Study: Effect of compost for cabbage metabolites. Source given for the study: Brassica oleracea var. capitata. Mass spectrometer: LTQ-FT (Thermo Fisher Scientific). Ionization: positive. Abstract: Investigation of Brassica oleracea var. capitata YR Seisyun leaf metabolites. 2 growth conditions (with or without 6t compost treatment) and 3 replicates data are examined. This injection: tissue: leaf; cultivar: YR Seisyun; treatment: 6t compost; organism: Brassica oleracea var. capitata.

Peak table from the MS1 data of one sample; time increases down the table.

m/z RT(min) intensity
810.956 51.39 9.9e3
1093.843 51.39 9.5e3
235.165 51.39 8.8e3
628.172 51.39 7.9e3
366.289 51.39 7.9e3
309.997 51.45 3.1e4
754.545 51.45 2.5e4
726.344 51.45 1.9e4
732.500 51.45 1.2e4
1340.836 51.48 2.6e4
366.272 51.48 1.9e4
366.282 51.48 1.8e4
998.290 51.48 1.0e4
1176.195 51.51 2.3e4
377.032 51.51 2.3e4
1464.122 51.51 2.1e4
614.484 51.54 1.7e4
755.547 51.54 1.3e4
732.580 51.57 3.6e4
188.019 51.57 3.4e4
610.296 51.57 1.4e4
541.281 51.57 1.4e4
363.181 51.57 1.2e4
850.252 51.60 2.0e4
810.437 51.60 1.3e4
304.636 51.60 1.1e4
1101.632 51.60 1.1e4
382.029 51.63 3.7e4
376.022 51.63 2.4e4
1315.739 51.63 1.5e4
818.915 51.63 1.3e4
1083.625 51.63 7.5e3
189.018 51.66 2.1e4
630.191 51.66 1.4e4
609.238 51.66 1.3e4
378.049 51.66 1.3e4
1254.533 51.66 1.2e4
925.271 51.66 1.2e4
1118.763 51.66 7.9e3
625.276 51.69 2.5e4
